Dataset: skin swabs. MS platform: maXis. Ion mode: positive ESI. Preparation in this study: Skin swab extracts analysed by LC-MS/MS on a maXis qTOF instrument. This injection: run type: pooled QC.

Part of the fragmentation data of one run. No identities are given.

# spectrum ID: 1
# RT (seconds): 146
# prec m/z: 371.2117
115.086 7
136.076 7
147.041 14
205.092 11
241.151 7
250.962 10
307.224 5
355.163 10
369.302 4
371.214 100

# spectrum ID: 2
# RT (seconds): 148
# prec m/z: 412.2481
174.113 34
218.138 100
219.144 18
262.164 83
306.190 21
353.229 13
371.224 22
394.244 19
398.239 21
412.248 56

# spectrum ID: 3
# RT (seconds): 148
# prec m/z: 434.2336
173.082 7
228.127 40
229.125 6
262.177 6
265.165 5
304.130 5
409.166 6
432.190 7
432.230 6
434.235 100

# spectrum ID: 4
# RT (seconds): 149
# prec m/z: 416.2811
133.086 8
177.111 3
221.136 4
265.169 2
327.198 2
370.238 5
371.227 43
372.234 5
398.241 22
416.286 100

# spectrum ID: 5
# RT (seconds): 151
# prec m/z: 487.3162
204.122 12
220.154 8
248.148 31
292.176 31
336.201 16
414.274 9
442.265 100
443.267 18
443.301 7
473.272 7

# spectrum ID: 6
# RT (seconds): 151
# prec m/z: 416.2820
103.039 65
163.094 32
203.965 23
212.115 33
236.115 33
310.182 23
321.090 23
353.184 61
399.186 100
414.233 49

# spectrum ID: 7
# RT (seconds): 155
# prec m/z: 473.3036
129.099 11
174.114 31
218.139 29
262.168 55
306.191 49
350.219 23
427.200 12
438.282 16
456.287 100
457.277 15

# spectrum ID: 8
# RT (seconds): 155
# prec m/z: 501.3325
218.137 36
219.145 21
262.165 38
263.160 19
306.192 52
308.210 19
380.235 18
456.278 100
457.288 17
486.293 49

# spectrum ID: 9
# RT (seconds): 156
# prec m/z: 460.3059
89.058 2
133.086 10
177.111 4
239.154 2
327.193 2
415.257 33
416.261 7
417.259 2
442.267 10
460.312 100

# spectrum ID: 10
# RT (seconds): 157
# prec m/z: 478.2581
217.104 34
223.102 23
225.943 21
307.095 25
377.050 25
429.207 21
458.258 21
475.200 30
475.294 100
476.318 25

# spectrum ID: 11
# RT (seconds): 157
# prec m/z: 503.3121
248.148 37
264.174 13
292.173 29
336.198 19
337.198 19
458.297 11
468.279 13
469.292 12
486.292 100
487.312 28

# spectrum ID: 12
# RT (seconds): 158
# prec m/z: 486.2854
204.127 35
248.150 54
264.180 39
292.179 55
293.186 19
336.203 54
380.223 23
458.316 21
468.284 16
486.289 100

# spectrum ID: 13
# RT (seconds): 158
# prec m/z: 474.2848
125.094 8
129.100 10
133.086 23
158.082 9
235.113 10
249.099 9
281.071 8
346.951 8
429.229 19
474.286 100

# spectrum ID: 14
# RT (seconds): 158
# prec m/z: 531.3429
204.131 19
248.147 20
250.187 21
292.177 29
323.658 20
336.203 24
486.288 100
487.304 31
516.299 47
517.302 23

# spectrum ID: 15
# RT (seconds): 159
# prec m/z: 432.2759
132.102 18
228.121 100
297.209 15
333.205 18
370.200 15
415.262 15
416.258 24
424.176 16
430.279 16
432.282 25

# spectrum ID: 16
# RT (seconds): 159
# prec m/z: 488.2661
103.036 28
202.020 26
236.124 29
263.104 25
279.130 30
337.201 41
427.772 29
438.316 29
461.177 33
488.273 100

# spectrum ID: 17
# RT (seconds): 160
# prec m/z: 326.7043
131.001 32
185.167 29
197.129 49
213.159 81
213.194 34
226.121 34
244.126 100
245.132 29
250.997 30
282.216 29

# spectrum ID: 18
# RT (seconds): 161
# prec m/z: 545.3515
174.112 24
262.165 62
306.192 37
350.239 37
394.242 23
458.297 21
500.307 100
501.312 35
530.315 65
531.331 26

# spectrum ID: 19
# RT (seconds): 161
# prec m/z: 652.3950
101.062 24
214.168 30
244.129 100
248.104 25
310.209 33
443.899 23
461.202 36
525.287 33
636.313 39
652.401 74

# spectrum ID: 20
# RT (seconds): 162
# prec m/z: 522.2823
217.107 6
226.098 6
229.118 5
264.050 8
269.126 7
354.230 6
371.099 7
454.289 6
508.047 7
522.288 100

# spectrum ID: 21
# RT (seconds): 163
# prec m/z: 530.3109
160.095 24
204.125 26
292.176 73
336.201 41
337.205 21
338.201 22
422.229 27
430.471 21
497.274 29
530.311 100

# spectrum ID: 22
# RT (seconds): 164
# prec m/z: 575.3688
264.180 18
278.166 17
360.190 17
380.228 34
489.846 19
502.319 22
530.312 100
531.326 15
556.269 16
560.333 21

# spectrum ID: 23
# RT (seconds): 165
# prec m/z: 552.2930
151.114 75
181.084 59
228.112 56
295.218 54
385.103 60
458.989 59
500.793 52
517.149 44
520.518 100
550.313 50

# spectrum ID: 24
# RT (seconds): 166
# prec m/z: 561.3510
218.137 34
229.150 8
262.167 34
306.189 35
350.210 14
394.242 20
438.272 19
502.317 11
544.334 100
545.336 25

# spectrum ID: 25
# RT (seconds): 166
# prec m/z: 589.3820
262.167 40
263.166 19
306.189 29
350.216 26
394.241 26
438.268 18
544.336 100
545.334 39
546.339 23
574.341 61

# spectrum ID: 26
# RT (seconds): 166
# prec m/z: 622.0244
178.111 7
292.177 14
424.254 15
475.989 14
540.005 15
574.346 53
575.343 18
576.346 13
616.311 8
622.027 100

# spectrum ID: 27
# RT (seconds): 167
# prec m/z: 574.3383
264.180 9
292.167 16
292.204 10
336.199 18
337.215 10
380.227 27
424.257 10
530.314 11
546.353 9
574.342 100

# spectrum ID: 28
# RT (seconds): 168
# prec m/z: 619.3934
204.122 21
248.149 23
292.174 20
322.182 10
336.201 31
380.228 23
468.281 18
546.337 12
574.344 100
575.346 20

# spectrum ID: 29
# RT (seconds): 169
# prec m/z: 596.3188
129.099 100
143.120 74
245.117 87
295.170 72
296.013 87
308.113 88
328.169 71
490.063 68
525.313 68
594.151 100

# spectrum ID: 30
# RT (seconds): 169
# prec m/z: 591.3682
186.114 30
215.133 25
237.139 26
248.143 45
292.178 36
336.205 35
546.354 27
553.170 34
574.348 100
589.354 42
